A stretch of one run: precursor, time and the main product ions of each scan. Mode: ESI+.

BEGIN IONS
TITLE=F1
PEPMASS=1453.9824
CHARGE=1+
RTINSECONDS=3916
599.493 42
746.472 36
778.227 26
849.802 26
851.532 33
852.669 35
876.517 59
877.777 100
878.972 28
879.623 26
940.393 26
1170.793 30
1174.430 61
1293.074 26
1324.458 34
1391.249 41
1392.388 28
1408.221 26
1409.449 28
1432.818 60
1435.404 95
1436.251 94
END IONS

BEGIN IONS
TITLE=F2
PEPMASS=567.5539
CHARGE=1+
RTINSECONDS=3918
128.125 12
138.038 12
141.126 17
155.106 26
169.138 16
170.216 15
184.232 35
211.186 9
240.229 15
254.250 76
255.269 21
258.247 19
282.273 12
291.300 30
292.331 49
297.288 29
298.227 54
299.227 14
309.359 71
310.379 100
311.260 67
326.322 15
END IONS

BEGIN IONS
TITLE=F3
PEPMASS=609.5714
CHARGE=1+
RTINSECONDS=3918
95.084 29
96.088 12
97.100 14
98.103 5
109.100 21
110.103 8
111.115 9
112.118 4
123.115 12
124.118 5
125.130 1
137.130 5
138.134 3
151.146 2
249.255 2
250.257 2
251.261 1
267.264 4
268.267 8
269.272 3
344.131 1
609.562 100
END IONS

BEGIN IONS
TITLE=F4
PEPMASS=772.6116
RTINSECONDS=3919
184.117 100
416.983 7
452.543 7
480.506 5
491.444 8
532.272 8
551.063 3
557.311 3
617.866 6
631.774 11
651.916 3
713.547 20
715.946 5
730.572 9
740.353 3
745.419 4
750.775 3
755.666 8
END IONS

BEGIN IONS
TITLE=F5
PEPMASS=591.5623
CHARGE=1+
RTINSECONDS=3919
93.069 5
95.084 35
97.100 100
107.084 5
109.100 23
111.115 38
121.099 9
123.115 10
125.131 6
135.115 8
137.130 5
149.130 3
293.281 4
297.272 2
351.321 2
END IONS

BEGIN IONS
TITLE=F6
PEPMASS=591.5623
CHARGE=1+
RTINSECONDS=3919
135.162 7
163.184 4
179.159 4
205.249 5
219.167 7
225.206 8
233.222 4
235.288 5
247.289 5
265.244 6
275.297 4
281.297 23
293.363 9
297.328 8
307.355 11
308.782 6
335.320 100
336.391 11
345.422 10
349.387 5
351.421 7
573.510 10
END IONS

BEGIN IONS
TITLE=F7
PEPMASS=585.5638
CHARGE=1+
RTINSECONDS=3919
207.165 13
243.182 8
279.248 19
303.333 18
390.865 7
419.429 20
425.356 47
428.498 10
479.497 12
502.834 12
519.416 7
521.451 13
539.414 13
567.503 100
END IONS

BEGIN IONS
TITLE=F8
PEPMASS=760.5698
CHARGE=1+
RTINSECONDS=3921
184.078 100
492.335 4
496.297 10
509.409 3
532.689 3
565.442 5
650.961 4
658.271 3
737.145 2
741.956 6
742.564 3
END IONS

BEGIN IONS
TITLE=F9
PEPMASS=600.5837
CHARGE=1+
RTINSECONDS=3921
91.053 11
93.069 29
95.084 100
96.088 19
97.100 16
107.084 22
109.100 56
110.103 12
119.084 10
121.099 32
123.115 37
124.118 12
133.099 22
135.115 29
137.130 19
147.115 12
149.130 16
161.130 13
175.145 11
250.249 54
263.233 25
264.235 13
END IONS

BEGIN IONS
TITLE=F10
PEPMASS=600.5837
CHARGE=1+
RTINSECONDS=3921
135.111 25
149.156 25
163.182 48
175.013 13
190.090 22
227.273 18
245.257 35
249.203 17
263.181 56
264.147 14
265.294 68
319.309 100
320.215 13
325.358 12
442.808 12
526.558 27
527.716 12
541.705 13
544.533 13
555.458 19
582.626 27
583.611 12
END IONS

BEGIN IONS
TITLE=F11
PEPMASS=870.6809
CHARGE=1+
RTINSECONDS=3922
183.968 100
490.252 9
531.296 12
545.348 19
546.550 27
547.502 10
572.638 19
573.333 10
574.406 8
586.373 8
587.479 8
588.551 13
590.485 8
616.470 8
617.663 8
630.464 8
772.869 12
788.650 66
789.711 8
796.856 8
810.652 20
852.858 63
END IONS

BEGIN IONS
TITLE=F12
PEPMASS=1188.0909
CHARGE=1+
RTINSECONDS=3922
573.404 10
637.642 10
660.902 7
739.042 8
746.466 21
787.789 8
791.653 6
800.926 13
807.441 9
957.645 7
1026.929 15
1031.664 16
1049.901 9
1053.316 9
1057.810 9
1066.834 9
1090.443 16
1153.160 11
1170.025 100
1171.173 26
1172.999 6
1179.858 13
END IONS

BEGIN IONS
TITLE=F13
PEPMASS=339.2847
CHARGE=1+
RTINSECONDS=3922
93.069 44
95.084 100
97.064 21
97.100 72
107.084 38
109.100 62
111.079 13
111.115 24
121.099 78
123.115 19
125.094 12
135.115 64
137.130 6
139.110 11
149.130 23
153.125 7
163.146 11
165.162 4
167.141 5
247.239 7
265.248 7
339.284 76
END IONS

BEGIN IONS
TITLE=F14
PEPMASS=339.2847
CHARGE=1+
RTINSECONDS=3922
81.081 9
93.118 7
111.113 3
114.875 3
125.081 5
127.064 3
129.131 3
153.092 3
163.167 6
165.151 6
167.146 4
177.216 10
191.232 14
195.179 7
209.268 6
212.150 3
235.205 3
241.291 6
247.273 47
249.018 3
265.272 100
321.263 19
END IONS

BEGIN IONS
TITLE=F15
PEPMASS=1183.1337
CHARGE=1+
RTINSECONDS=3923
288.267 22
294.231 44
400.361 34
493.967 21
529.774 33
798.469 28
850.777 45
882.868 66
897.573 24
936.199 46
949.150 41
950.861 22
987.026 29
1084.438 26
1092.891 28
1094.957 34
1109.914 100
1123.157 73
1124.277 39
1147.814 22
1151.051 22
1164.979 80
END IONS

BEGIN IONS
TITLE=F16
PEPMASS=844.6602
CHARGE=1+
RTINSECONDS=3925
184.068 100
184.909 3
379.465 5
397.266 7
404.454 6
507.069 4
531.560 4
548.568 12
564.205 4
574.544 7
588.523 19
589.694 3
591.651 4
602.778 3
606.433 3
659.818 5
760.717 3
762.749 15
785.650 6
788.484 13
825.811 8
826.963 14
END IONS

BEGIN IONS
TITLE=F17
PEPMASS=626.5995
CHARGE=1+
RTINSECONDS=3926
229.283 7
280.218 7
304.270 14
322.234 10
339.416 18
340.410 7
347.113 17
369.421 15
393.856 7
425.456 9
481.410 8
498.188 10
500.675 7
552.685 9
566.530 7
567.828 8
569.007 10
571.059 7
591.485 16
608.638 100
609.531 31
618.616 9
END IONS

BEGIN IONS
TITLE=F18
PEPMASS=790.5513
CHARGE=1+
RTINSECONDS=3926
124.998 5
184.070 100
185.074 13
186.075 6
224.976 13
461.187 2
462.192 2
463.202 7
464.206 6
END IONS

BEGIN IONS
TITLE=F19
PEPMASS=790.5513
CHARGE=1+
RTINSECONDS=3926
184.065 46
185.117 10
186.224 8
281.190 4
459.424 5
463.255 100
464.250 28
480.400 4
492.411 11
518.714 30
526.488 9
540.369 4
591.803 10
605.738 11
664.233 6
666.581 6
670.649 4
709.470 11
731.481 4
734.724 7
755.610 51
772.974 10
END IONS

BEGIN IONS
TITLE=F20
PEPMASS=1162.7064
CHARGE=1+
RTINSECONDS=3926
286.964 24
330.855 23
416.660 23
501.040 23
676.701 27
688.410 46
765.615 54
777.543 39
788.761 22
844.060 83
867.683 27
912.589 29
963.440 79
1024.121 32
1045.682 26
1083.706 29
1105.146 32
1105.820 26
1121.046 33
1131.870 62
1136.541 24
1146.271 100
END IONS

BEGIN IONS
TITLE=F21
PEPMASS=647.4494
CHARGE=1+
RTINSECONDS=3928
347.183 7
385.232 11
441.327 100
479.439 2
591.454 34
END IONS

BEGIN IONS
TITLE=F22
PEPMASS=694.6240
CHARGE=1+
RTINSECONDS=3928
95.084 10
109.100 10
184.070 100
185.074 30
186.075 10
282.275 12
292.294 27
293.283 13
309.274 33
310.307 40
311.290 33
318.823 6
328.317 28
339.284 33
395.346 31
423.374 11
489.209 7
489.990 6
491.420 6
503.750 6
659.587 20
676.643 30
END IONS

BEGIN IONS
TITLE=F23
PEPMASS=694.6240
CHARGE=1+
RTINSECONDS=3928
184.046 13
185.160 5
292.289 7
309.272 30
310.292 21
313.320 15
341.373 8
367.388 9
393.315 8
395.422 38
412.502 4
421.498 12
423.512 9
439.260 5
509.522 6
607.528 4
634.564 11
658.780 12
659.740 100
660.723 4
676.671 88
677.732 89
END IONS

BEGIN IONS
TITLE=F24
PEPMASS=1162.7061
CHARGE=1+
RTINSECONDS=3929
375.374 20
389.384 39
520.727 41
637.617 23
640.442 51
687.769 30
688.675 20
764.593 23
790.730 31
825.800 56
860.958 60
875.954 35
906.797 42
980.946 20
1022.783 24
1059.492 56
1064.739 25
1116.908 21
1134.996 23
1144.134 46
1144.778 100
1153.970 31
END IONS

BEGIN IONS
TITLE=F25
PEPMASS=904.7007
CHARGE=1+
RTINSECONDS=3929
184.030 100
285.284 11
431.342 11
493.515 17
523.856 11
617.743 13
621.624 19
622.658 15
624.979 11
645.666 8
648.488 22
709.522 24
710.457 29
721.661 29
825.955 9
844.663 53
845.531 56
847.047 14
860.825 9
874.309 12
885.999 8
886.931 16
END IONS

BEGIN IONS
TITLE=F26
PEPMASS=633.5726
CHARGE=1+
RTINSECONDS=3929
93.069 4
95.084 24
97.100 12
107.084 4
109.100 14
111.115 5
121.099 8
123.115 6
135.115 7
149.130 4
252.265 12
253.268 9
264.264 100
265.268 70
282.275 18
283.278 13
292.296 4
293.298 3
369.386 2
END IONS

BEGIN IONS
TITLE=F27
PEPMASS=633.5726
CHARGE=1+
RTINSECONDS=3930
264.234 46
265.262 37
282.240 4
283.257 2
292.353 2
293.272 6
295.364 3
321.299 3
368.454 3
369.374 5
603.640 14
615.711 100
END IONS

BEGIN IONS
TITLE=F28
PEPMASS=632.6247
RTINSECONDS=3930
252.265 11
264.265 100
282.275 20
292.296 4
368.383 2
614.614 3
END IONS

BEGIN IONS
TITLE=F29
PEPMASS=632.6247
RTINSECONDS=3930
264.246 71
265.319 2
282.267 6
602.663 14
614.652 100
632.617 32
END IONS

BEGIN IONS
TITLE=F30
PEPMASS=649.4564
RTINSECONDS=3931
347.196 4
348.177 7
349.197 3
385.275 6
386.293 12
387.262 7
441.309 31
442.323 100
443.325 91
537.399 3
592.475 17
593.460 43
END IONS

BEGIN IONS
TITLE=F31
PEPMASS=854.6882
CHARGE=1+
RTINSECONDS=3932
183.963 100
184.898 4
572.723 3
597.721 2
598.591 6
616.837 3
647.208 2
671.770 3
713.725 4
794.723 2
795.711 6
836.889 4
845.288 5
END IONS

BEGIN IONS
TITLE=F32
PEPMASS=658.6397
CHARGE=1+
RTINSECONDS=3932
252.265 12
264.265 100
280.296 7
282.275 20
292.296 55
310.306 10
640.630 3
658.642 3
END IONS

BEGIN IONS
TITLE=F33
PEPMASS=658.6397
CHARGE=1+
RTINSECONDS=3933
264.249 39
282.258 2
292.294 22
310.291 2
394.409 3
628.699 16
640.678 100
658.634 14
END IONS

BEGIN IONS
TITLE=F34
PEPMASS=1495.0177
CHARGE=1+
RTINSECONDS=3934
686.425 14
692.658 62
718.646 15
720.794 39
721.715 13
734.594 30
746.602 100
747.734 21
749.627 36
776.769 28
802.905 34
803.746 26
876.769 24
891.667 21
893.693 37
894.460 14
895.397 23
897.626 28
898.411 13
933.062 13
1476.276 17
1477.300 38
END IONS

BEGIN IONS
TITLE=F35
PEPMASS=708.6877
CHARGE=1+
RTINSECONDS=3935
407.305 15
409.328 20
411.433 76
437.383 48
439.483 39
463.514 17
519.533 15
549.520 25
563.619 93
582.610 20
585.488 22
603.648 40
608.426 16
632.435 100
650.731 27
653.495 16
664.534 21
667.487 20
691.719 70
692.548 26
693.420 41
695.216 22
END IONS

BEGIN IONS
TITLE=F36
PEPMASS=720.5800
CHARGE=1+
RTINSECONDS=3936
183.998 100
482.404 2
579.505 8
580.449 5
593.363 14
594.477 11
702.774 3
END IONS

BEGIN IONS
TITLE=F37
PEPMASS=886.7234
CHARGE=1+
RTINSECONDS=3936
308.847 26
492.548 46
493.499 23
541.410 22
579.953 22
581.231 28
602.245 29
630.704 29
694.698 27
699.183 25
709.317 22
756.955 31
774.623 19
822.351 25
827.867 39
833.949 25
844.060 65
852.048 36
868.243 100
869.146 63
869.944 49
876.887 29
END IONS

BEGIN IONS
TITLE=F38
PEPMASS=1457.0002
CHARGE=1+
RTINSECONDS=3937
525.303 47
578.684 41
693.440 52
736.653 33
809.749 73
810.661 92
848.321 27
854.602 32
878.687 30
879.732 31
904.944 32
961.512 30
1091.158 29
1121.957 26
1130.044 29
1167.244 56
1300.468 100
1312.306 53
1335.665 28
1360.080 32
1397.522 47
1417.138 48
END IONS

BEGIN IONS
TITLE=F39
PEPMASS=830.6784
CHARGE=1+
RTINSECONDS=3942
183.988 100
184.997 26
185.975 9
689.700 14
END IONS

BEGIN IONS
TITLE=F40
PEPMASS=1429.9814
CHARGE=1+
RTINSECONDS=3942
577.666 69
605.579 83
757.752 38
809.467 52
826.818 37
830.168 42
850.710 61
851.684 100
866.746 42
880.671 45
923.890 75
951.039 57
1005.584 43
1098.163 49
1133.732 64
1155.978 37
1218.172 44
1341.183 54
1368.004 68
1386.122 54
1393.927 36
1412.731 54
END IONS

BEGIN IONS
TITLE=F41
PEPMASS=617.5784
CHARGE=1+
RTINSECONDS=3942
93.069 10
95.084 63
97.100 100
107.084 9
109.100 46
111.115 49
121.099 26
123.115 22
125.131 9
135.115 20
137.130 8
149.130 9
161.130 8
175.145 7
264.264 28
265.268 52
266.271 22
268.296 26
301.284 12
314.896 18
319.295 14
377.338 7
END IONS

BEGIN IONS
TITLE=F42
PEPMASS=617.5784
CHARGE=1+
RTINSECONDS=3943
149.150 11
155.161 22
219.265 11
225.171 29
264.285 13
265.243 44
266.284 23
281.315 76
289.355 26
301.272 100
307.371 59
317.356 17
319.300 43
321.342 11
333.327 10
335.299 33
361.381 44
363.406 17
375.323 66
377.416 40
543.740 9
599.680 42
END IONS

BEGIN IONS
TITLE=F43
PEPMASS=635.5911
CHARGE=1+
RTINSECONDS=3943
95.084 5
97.100 5
109.099 3
135.114 2
184.070 3
252.265 5
253.268 13
254.272 8
264.264 54
265.268 100
266.271 63
267.274 12
268.296 33
269.299 23
282.273 10
283.278 14
284.281 10
368.382 2
369.387 5
617.633 13
627.063 2
END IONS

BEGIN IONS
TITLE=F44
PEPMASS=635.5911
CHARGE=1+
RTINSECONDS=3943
264.183 17
265.303 30
266.249 15
267.208 10
283.244 10
370.382 3
393.344 5
605.740 14
615.742 3
617.679 100
END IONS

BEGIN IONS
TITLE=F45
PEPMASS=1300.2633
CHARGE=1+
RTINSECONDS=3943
575.603 13
602.474 18
653.584 14
865.868 24
911.885 29
953.532 34
1005.062 27
1022.744 12
1043.849 16
1044.482 14
1109.247 12
1144.918 28
1159.072 15
1163.384 25
1184.804 15
1196.407 48
1238.405 15
1240.160 37
1268.278 42
1282.176 17
1283.386 67
1300.257 100
END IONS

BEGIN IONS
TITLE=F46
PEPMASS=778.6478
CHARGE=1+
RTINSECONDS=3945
183.978 100
184.995 28
186.036 10
387.169 2
392.310 3
654.618 30
735.617 3
760.378 4
778.642 15
END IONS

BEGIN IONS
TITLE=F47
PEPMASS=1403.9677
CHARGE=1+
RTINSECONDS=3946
596.609 26
699.645 36
755.492 93
756.487 41
757.499 87
794.714 30
821.409 28
854.777 38
911.627 37
963.616 56
976.550 35
990.795 25
1077.816 28
1111.745 26
1156.829 43
1252.355 35
1277.435 51
1332.927 32
1349.107 27
1353.584 58
1381.687 35
1386.224 100
END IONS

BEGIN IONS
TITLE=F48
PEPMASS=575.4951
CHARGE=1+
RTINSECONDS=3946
93.069 27
95.084 100
97.100 52
107.084 27
109.100 61
111.079 7
111.115 26
121.100 85
123.115 34
135.115 73
137.131 19
149.130 36
151.146 8
153.125 9
163.146 14
165.161 6
177.161 7
219.207 13
237.218 29
247.239 12
265.249 25
575.495 80
END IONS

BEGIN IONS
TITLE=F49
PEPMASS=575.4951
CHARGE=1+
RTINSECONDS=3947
121.090 5
135.023 15
137.097 6
149.123 12
163.105 9
177.074 5
219.203 10
237.135 70
238.201 6
247.229 23
248.289 6
265.193 100
266.225 8
293.214 15
321.237 43
339.367 5
483.552 5
501.583 34
502.562 9
519.585 12
557.658 4
573.387 4
END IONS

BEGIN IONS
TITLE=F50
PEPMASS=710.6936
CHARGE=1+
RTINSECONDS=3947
95.084 44
102.905 18
109.100 52
121.100 24
123.114 24
132.149 23
195.952 20
260.060 18
311.290 100
325.307 29
326.347 21
411.347 32
439.389 20
579.459 27
650.516 20
655.305 21
680.783 20
694.340 86
695.338 92
698.317 20
END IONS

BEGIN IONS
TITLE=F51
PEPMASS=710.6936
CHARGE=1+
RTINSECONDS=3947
311.287 57
325.312 24
345.312 14
411.356 36
423.427 24
424.362 13
437.267 36
549.639 35
564.576 12
586.565 16
612.711 26
638.968 13
650.429 33
652.473 13
665.609 31
666.578 12
674.560 12
692.645 100
693.584 37
694.330 22
695.542 15
701.250 40
END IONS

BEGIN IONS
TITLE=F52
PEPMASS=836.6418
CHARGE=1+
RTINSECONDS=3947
91.053 13
93.069 18
95.084 18
105.068 14
107.084 8
119.084 20
121.099 13
129.053 13
131.084 9
133.099 15
135.115 9
146.979 18
164.006 12
184.070 54
203.176 26
269.222 10
361.268 100
378.404 37
389.299 9
476.379 46
653.599 15
777.574 9
END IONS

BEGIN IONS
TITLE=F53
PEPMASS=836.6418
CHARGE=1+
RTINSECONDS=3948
292.253 10
306.364 5
426.482 3
474.522 7
476.381 100
478.268 4
486.494 6
631.751 4
651.794 4
653.511 9
656.778 45
658.798 4
674.718 9
712.792 5
752.546 3
777.697 47
778.804 6
793.589 15
794.726 4
806.648 6
818.394 20
819.677 8
END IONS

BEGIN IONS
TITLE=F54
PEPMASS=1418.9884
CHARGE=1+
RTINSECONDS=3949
379.364 11
563.085 52
601.554 58
745.693 23
771.107 37
794.534 100
892.883 86
1057.137 45
1175.577 14
1359.337 94
1373.189 39
1401.197 66
END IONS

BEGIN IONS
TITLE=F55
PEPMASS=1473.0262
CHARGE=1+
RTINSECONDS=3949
575.516 12
601.510 15
744.638 10
851.550 18
853.461 52
854.515 31
869.557 25
870.764 20
871.521 76
872.543 58
873.519 16
874.551 13
879.554 57
880.510 30
881.551 12
897.466 100
898.494 38
899.533 14
900.703 23
1217.735 11
1400.552 9
1455.072 22
END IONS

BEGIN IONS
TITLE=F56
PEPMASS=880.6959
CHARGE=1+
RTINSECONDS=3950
184.009 100
185.154 12
453.373 8
517.422 14
530.346 10
539.471 9
543.530 11
579.473 9
580.686 11
598.587 44
599.608 25
624.194 14
651.579 14
739.680 49
754.854 12
757.484 8
796.900 12
821.353 70
831.361 12
846.779 11
861.792 11
862.870 34
END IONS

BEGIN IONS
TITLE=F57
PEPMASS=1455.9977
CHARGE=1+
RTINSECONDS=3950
513.315 23
578.476 16
582.223 14
604.724 15
826.682 15
835.614 14
841.685 16
850.508 14
852.651 23
866.554 24
876.515 17
877.636 28
878.603 52
879.596 100
880.923 31
1222.362 15
1285.050 25
1338.301 14
1396.593 19
1397.437 20
1416.750 25
1438.758 40
END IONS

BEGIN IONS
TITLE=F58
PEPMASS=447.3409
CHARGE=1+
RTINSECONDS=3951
95.084 4
116.990 3
149.021 100
207.958 4
215.900 4
349.358 6
END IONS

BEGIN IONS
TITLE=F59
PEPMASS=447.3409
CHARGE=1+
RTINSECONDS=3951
141.071 16
195.139 15
238.294 5
247.224 12
261.014 12
279.150 12
289.097 100
299.299 15
307.124 46
309.336 14
329.174 8
331.269 19
335.111 13
350.361 48
353.293 6
387.366 7
389.286 9
429.372 60
430.433 13
431.142 12
432.079 7
438.169 9
END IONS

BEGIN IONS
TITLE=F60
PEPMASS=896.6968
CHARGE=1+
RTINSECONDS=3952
368.375 27
408.317 28
489.402 97
546.319 24
571.513 72
572.186 32
573.441 34
601.634 68
616.489 28
640.810 23
642.259 36
663.727 100
691.538 36
745.696 38
752.573 31
766.317 41
772.806 30
836.501 32
837.630 29
878.978 46
879.857 37
889.155 36
END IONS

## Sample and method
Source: Homo sapiens
MS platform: LTQ Orbitrap Velos
Material: cultured lung cells, lipid extract
Extract: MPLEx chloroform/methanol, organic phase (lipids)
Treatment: pandemic H1N1 influenza virus (Cal04)
Time: 24 h
Method: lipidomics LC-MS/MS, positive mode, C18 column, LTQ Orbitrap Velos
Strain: Calu-3
Study: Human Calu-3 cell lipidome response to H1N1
